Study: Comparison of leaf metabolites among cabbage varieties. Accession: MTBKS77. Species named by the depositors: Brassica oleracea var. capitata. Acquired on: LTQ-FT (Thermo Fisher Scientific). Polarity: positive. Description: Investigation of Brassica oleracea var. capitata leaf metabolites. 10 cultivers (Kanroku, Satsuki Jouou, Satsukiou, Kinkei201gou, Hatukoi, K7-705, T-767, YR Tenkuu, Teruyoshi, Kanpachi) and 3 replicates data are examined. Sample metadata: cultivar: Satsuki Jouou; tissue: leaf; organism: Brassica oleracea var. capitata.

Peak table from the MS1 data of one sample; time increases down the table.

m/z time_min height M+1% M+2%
327.271 47.49 2.7e4 - -
1118.764 47.49 1.1e4 - -
724.455 47.49 1.0e4 - -
598.491 47.49 9.8e3 - -
741.527 47.49 8.9e3 - -
741.470 47.49 8.1e3 - -
725.439 47.53 7.5e3 - -
1122.642 47.53 6.0e3 - -
308.000 47.56 3.1e4 - -
266.232 47.56 2.4e4 - -
1142.660 47.56 1.5e4 - -
726.473 47.56 1.1e4 - -
545.945 47.56 1.0e4 - -
1022.769 47.56 1.0e4 - -
540.622 47.56 7.6e3 - -
269.813 47.59 1.4e4 - -
311.994 47.59 9.3e3 - -
524.370 47.62 2.2e4 - -
556.173 47.62 1.9e4 - -
672.468 47.62 8.1e3 - -
382.019 47.62 6.2e3 - -
726.346 47.65 1.7e4 - -
1121.641 47.68 1.2e4 - -
249.206 47.68 1.1e4 - -
327.264 47.68 6.5e3 - -
379.047 47.68 6.4e3 - -
380.039 47.72 2.3e4 - -
610.210 47.72 9.6e3 - -
727.484 47.72 7.0e3 - -
308.000 47.75 2.9e4 - -
309.997 47.75 2.2e4 - -
714.474 47.75 9.0e3 - -
1125.725 47.78 1.4e4 - -
664.491 47.85 2.6e4 34 -
235.165 47.85 1.6e4 - -
310.310 47.85 1.6e4 - -
376.021 47.85 1.3e4 - -
698.448 47.85 1.2e4 - -
480.156 47.85 9.4e3 - -
266.232 47.88 2.5e4 - -
697.480 47.88 9.5e3 - -
741.470 47.88 8.7e3 - -
545.943 47.88 7.7e3 - -
617.418 47.88 6.3e3 - -
1124.722 47.91 3.3e4 - -
308.000 47.91 3.0e4 - -
715.511 47.94 3.8e4 - -
327.271 47.94 2.3e4 - -
1495.744 47.94 1.8e4 - -
235.165 47.94 1.8e4 - -
731.463 47.94 1.6e4 - -
1104.706 47.94 1.3e4 - -
519.139 47.94 1.2e4 - -
540.605 47.94 9.7e3 - -
1083.612 47.94 6.5e3 - -
537.149 47.97 1.7e4 - -
710.469 47.97 1.1e4 - -
708.436 47.97 1.0e4 - -
1140.698 47.97 7.7e3 - -
1318.757 48.00 1.4e4 - -
723.459 48.03 1.6e4 - -
539.624 48.03 1.3e4 - -
596.475 48.03 1.2e4 - -
1139.730 48.03 9.4e3 - -
237.187 48.03 7.7e3 - -
716.553 48.06 1.9e4 - -
223.571 48.06 1.1e4 - -
610.306 48.06 9.1e3 - -
1120.661 48.06 7.8e3 - -
311.995 48.09 1.0e4 - -
710.449 48.09 8.6e3 - -
696.467 48.09 8.0e3 - -
811.878 48.09 5.2e3 - -
641.271 48.13 1.2e4 - -
726.391 48.13 1.1e4 - -
711.489 48.13 8.6e3 - -
729.447 48.13 8.1e3 - -
309.997 48.16 2.6e4 - -
732.480 48.16 1.8e4 - -
345.282 48.16 1.7e4 - -
381.030 48.16 9.1e3 - -
709.454 48.16 7.0e3 - -
327.271 48.19 3.0e4 - -
716.459 48.19 9.1e3 - -
540.928 48.19 7.3e3 - -
496.117 48.19 7.0e3 - -
605.247 48.19 6.7e3 - -
378.048 48.19 6.2e3 - -
382.029 48.23 3.1e4 - -
1102.638 48.23 8.7e3 - -
725.439 48.23 8.4e3 - -
190.013 48.23 7.1e3 - -
376.051 48.23 6.6e3 - -
493.117 48.26 3.1e4 - -
469.353 48.26 2.6e4 - -
1118.794 48.26 7.8e3 - -
810.339 48.26 6.7e3 - -
381.035 48.29 4.4e4 10 -
811.905 48.29 1.2e4 - -
1140.575 48.29 1.2e4 - -
738.550 48.32 1.6e4 - -
1124.538 48.32 1.2e4 - -
885.553 48.32 1.0e4 - -
1124.797 48.32 8.2e3 - -
382.029 48.36 2.6e4 - -
716.583 48.39 2.9e4 - -
1324.842 48.39 2.0e4 - -
716.535 48.42 4.4e4 40 -
235.185 48.42 1.2e4 - -
1118.764 48.42 8.9e3 - -
724.508 48.42 8.2e3 - -
266.232 48.45 2.7e4 - -
1134.746 48.45 1.2e4 - -
825.547 48.45 9.8e3 - -
308.000 48.48 3.2e4 - -
309.997 48.48 2.7e4 - -
540.594 48.48 1.1e4 - -
540.623 48.48 6.8e3 - -
715.486 48.48 5.6e3 - -
1325.845 48.51 1.9e4 - -
718.574 48.55 3.4e4 25 -
378.049 48.55 7.3e3 - -
617.381 48.55 6.5e3 - -
381.035 48.58 3.6e4 - -
1432.125 48.58 1.4e4 - -
698.448 48.58 1.3e4 - -
1020.754 48.58 9.6e3 - -
271.188 48.58 5.6e3 - -
376.022 48.61 1.6e4 - -
551.852 48.61 1.2e4 - -
1119.766 48.64 9.9e3 - -
707.481 48.64 9.8e3 - -
1425.041 48.64 8.8e3 - -
716.553 48.68 2.8e4 - -
470.357 48.68 2.0e4 - -
1122.646 48.68 1.1e4 - -
717.587 48.68 1.1e4 - -
628.170 48.68 1.1e4 - -
709.447 48.68 8.6e3 - -
708.435 48.68 8.3e3 - -
724.455 48.71 1.3e4 - -
810.939 48.71 1.0e4 - -
703.213 48.71 1.0e4 - -
1139.695 48.74 1.4e4 - -
716.511 48.74 1.3e4 - -
641.271 48.74 1.3e4 - -
726.345 48.74 1.2e4 - -
718.538 48.74 9.3e3 - -
810.400 48.77 3.4e4 - -
266.232 48.77 2.1e4 - -
1118.792 48.80 6.1e3 - -
1124.721 48.83 3.1e4 38 -
1102.636 48.83 7.7e3 - -
776.233 48.87 1.4e4 - -
269.814 48.87 1.0e4 - -
601.426 48.87 1.0e4 - -
724.465 48.87 6.0e3 - -
308.000 48.90 3.1e4 - -
1318.757 48.90 1.7e4 - -
960.661 48.90 1.2e4 - -
215.848 48.90 1.1e4 - -
235.165 48.93 1.9e4 - -
1139.573 48.93 1.5e4 56 -
818.914 48.93 1.2e4 - -
729.445 48.93 1.1e4 - -
714.475 48.93 7.3e3 - -
1118.763 48.96 8.8e3 - -
724.454 48.99 1.2e4 - -
717.587 48.99 1.1e4 - -
237.187 48.99 1.0e4 - -
596.476 48.99 7.7e3 - -
628.208 48.99 7.4e3 - -
308.000 49.02 3.1e4 - -
376.022 49.02 2.1e4 - -
609.238 49.02 1.0e4 - -
811.877 49.02 4.7e3 - -
885.555 49.06 1.2e4 - -
716.457 49.06 9.4e3 - -
381.029 49.06 9.1e3 - -
609.269 49.09 2.3e4 - -
723.460 49.09 1.6e4 - -
551.853 49.09 1.5e4 - -
1123.794 49.09 7.0e3 - -
379.046 49.12 1.2e4 - -
519.139 49.12 8.9e3 - -
378.049 49.12 7.9e3 - -
782.571 49.15 1.8e4 - -
716.523 49.15 1.4e4 - -
811.904 49.15 1.1e4 - -
608.267 49.15 1.1e4 - -
629.194 49.18 2.6e4 - -
378.018 49.18 1.6e4 - -
1141.581 49.18 5.6e3 - -
235.165 49.21 2.0e4 - -
1085.694 49.21 1.2e4 - -
725.470 49.21 7.5e3 - -
540.592 49.21 6.6e3 - -
469.354 49.24 2.5e4 - -
1140.698 49.24 1.1e4 - -
1066.639 49.24 8.0e3 - -
1316.742 49.27 1.7e4 - -
377.047 49.27 1.3e4 - -
430.371 49.27 1.1e4 - -
1139.730 49.27 8.3e3 - -
612.288 49.27 5.2e3 - -
307.997 49.30 7.9e3 - -
725.495 49.33 4.4e4 - -
377.037 49.33 2.1e4 - -
345.282 49.33 1.6e4 - -
726.345 49.33 1.5e4 - -
610.273 49.33 1.4e4 - -
539.632 49.33 1.3e4 - -
269.808 49.33 1.3e4 - -
223.568 49.33 1.1e4 - -
727.330 49.33 1.0e4 - -
610.209 49.33 5.6e3 - -
1220.781 49.36 8.3e3 - -
1123.716 49.39 4.9e4 - -
630.191 49.39 1.5e4 - -
359.749 49.39 1.2e4 - -
725.478 49.39 8.0e3 - -
709.497 49.39 6.8e3 - -
327.271 49.42 2.6e4 - -
266.232 49.42 2.0e4 - -
1065.638 49.42 1.9e4 - -
539.618 49.42 1.2e4 - -
269.814 49.42 1.0e4 - -
1102.617 49.42 9.8e3 - -
235.165 49.45 1.8e4 - -
811.401 49.45 1.6e4 - -
810.454 49.45 8.6e3 - -
425.214 49.48 2.0e4 - -
1139.696 49.48 1.2e4 - -
380.038 49.51 2.8e4 - -
769.448 49.51 9.0e3 - -
311.995 49.54 1.1e4 - -
1120.648 49.57 7.9e3 - -
1083.688 49.60 4.8e4 - -
266.232 49.60 1.6e4 - -
1122.644 49.60 1.2e4 - -
727.381 49.60 5.9e3 - -
1185.168 49.63 1.5e4 - -
463.131 49.63 1.4e4 - -
825.546 49.63 1.1e4 - -
726.391 49.63 9.6e3 - -
1101.770 49.66 1.1e4 - -
1140.585 49.66 1.1e4 - -
759.573 49.66 9.5e3 - -
377.050 49.66 7.6e3 - -
308.000 49.69 3.4e4 - -
376.021 49.69 1.6e4 - -
235.185 49.69 1.3e4 - -
766.500 49.69 1.1e4 - -
827.564 49.69 1.1e4 - -
1066.643 49.69 9.1e3 - -
378.052 49.69 5.0e3 - -
1124.721 49.72 3.9e4 - -
585.472 49.72 2.3e4 - -
764.568 49.72 1.7e4 - -
1101.633 49.72 1.6e4 - -
1496.011 49.72 1.6e4 - -
764.464 49.72 1.2e4 - -
309.997 49.75 3.0e4 - -
1019.751 49.75 2.3e4 63 -
1118.651 49.75 2.0e4 - -
726.332 49.75 1.6e4 - -
786.464 49.75 1.4e4 - -
1104.706 49.75 1.3e4 - -
1119.769 49.75 1.0e4 - -
769.506 49.75 1.0e4 - -
810.939 49.75 7.0e3 - -
377.046 49.78 1.2e4 - -
1022.771 49.78 1.2e4 89 -
585.412 49.78 1.0e4 - -
1119.798 49.78 7.7e3 - -
626.478 49.81 4.8e4 59 -
864.584 49.81 4.6e4 67 -
1494.004 49.81 3.4e4 79 -
778.547 49.81 2.7e4 52 -
1122.536 49.81 2.7e4 - -
765.570 49.81 1.5e4 - -
747.489 49.81 1.4e4 - -
818.563 49.81 1.3e4 - -
585.429 49.84 4.7e4 38 -
785.460 49.84 2.4e4 - -
1124.533 49.84 2.1e4 86 -
567.441 49.84 2.1e4 - -
826.560 49.84 1.8e4 - -
769.471 49.84 1.4e4 - -
769.450 49.84 1.1e4 - -
909.558 49.84 1.1e4 - -
747.537 49.84 1.0e4 - -
585.441 49.87 2.7e4 53 -
1183.666 49.87 2.7e4 94 -
335.258 49.87 1.2e4 - -
586.476 49.87 1.0e4 - -
824.545 49.90 2.7e4 - -
747.469 49.90 2.4e4 43 -
1041.779 49.90 1.8e4 68 -
778.530 49.90 9.0e3 - -
599.408 49.90 9.0e3 - -
1123.536 49.93 3.2e4 - -
817.559 49.93 2.3e4 - -
1021.768 49.93 1.9e4 - -
729.494 49.93 1.4e4 - -
771.493 49.93 1.1e4 - -
864.540 49.93 1.0e4 - -
1139.736 49.93 6.7e3 - -
309.997 49.96 2.9e4 - -
235.174 49.96 1.3e4 - -
556.442 49.99 1.7e4 - -
1101.614 49.99 1.4e4 - -
1184.167 50.02 3.6e4 - -
1218.776 50.02 3.5e4 81 -
1125.727 50.02 1.5e4 - -
726.390 50.02 1.3e4 - -
781.578 50.02 1.0e4 - -
1125.763 50.02 1.0e4 - -
235.171 50.02 5.9e3 - -
1139.696 50.04 1.1e4 - -
782.560 50.07 3.4e4 - -
781.542 50.07 1.9e4 - -
1121.731 50.07 1.4e4 - -
223.562 50.07 1.0e4 - -
249.206 50.10 8.0e3 - -
1118.795 50.10 7.0e3 - -
1134.744 50.13 7.6e3 - -
766.557 50.13 4.9e3 - -
311.994 50.16 8.8e3 - -
727.333 50.16 8.7e3 - -
540.947 50.19 5.3e4 - -
495.114 50.19 4.2e4 - -
308.001 50.19 4.1e4 - -
376.021 50.19 2.9e4 - -
309.997 50.19 2.8e4 - -
512.416 50.19 2.0e4 - -
235.165 50.19 1.6e4 - -
759.573 50.19 1.6e4 - -
376.051 50.19 1.3e4 - -
1123.794 50.19 1.2e4 - -
609.238 50.19 1.1e4 - -
782.573 50.19 9.3e3 - -
1140.701 50.19 8.4e3 - -
1084.691 50.22 3.2e4 - -
377.037 50.28 2.1e4 - -
726.344 50.28 1.4e4 - -
851.252 50.28 1.0e4 - -
235.188 50.28 9.3e3 - -
1140.581 50.31 1.4e4 - -
497.111 50.31 1.3e4 - -
308.000 50.34 3.8e4 - -
309.997 50.34 2.8e4 - -
1495.745 50.34 1.8e4 - -
610.307 50.34 9.2e3 - -
818.917 50.34 8.4e3 - -
724.453 50.34 6.2e3 - -
1177.197 50.38 1.8e4 - -
1139.694 50.38 1.1e4 - -
610.297 50.38 1.1e4 - -
1125.761 50.38 1.0e4 - -
1125.727 50.38 9.6e3 - -
780.515 50.41 4.1e4 52 -
780.538 50.41 3.4e4 - -
380.028 50.41 3.1e4 - -
1121.642 50.41 2.1e4 - -
630.191 50.41 1.2e4 - -
740.486 50.41 7.9e3 - -
734.600 50.41 7.8e3 - -
1464.121 50.44 2.8e4 - -
1176.695 50.44 2.6e4 - -
1340.837 50.47 2.9e4 77 -
1140.735 50.47 4.9e3 - -
758.570 50.50 3.1e4 - -
754.544 50.50 1.7e4 - -
570.509 50.50 1.2e4 - -
308.000 50.53 4.2e4 - -
1465.124 50.53 3.3e4 41 -
740.523 50.53 1.8e4 - -
1176.195 50.53 1.6e4 - -
1441.034 50.53 1.6e4 - -
1107.676 50.53 1.5e4 - -
811.401 50.53 1.3e4 71 -
727.395 50.53 6.3e3 - -
726.332 50.56 2.1e4 - -
733.597 50.56 1.5e4 - -
640.287 50.56 9.7e3 - -
734.553 50.56 9.4e3 - -
223.568 50.56 8.5e3 - -
724.523 50.56 5.0e3 - -
780.590 50.59 1.1e4 - -
378.018 50.62 1.9e4 - -
1083.617 50.62 9.0e3 - -
266.232 50.65 1.5e4 - -
1123.793 50.65 1.2e4 62 -
378.049 50.65 8.8e3 - -
382.029 50.68 3.4e4 - -
555.175 50.68 1.2e4 - -
377.048 50.68 1.1e4 - -
1123.506 50.68 7.3e3 - -
381.035 50.72 5.0e4 - -
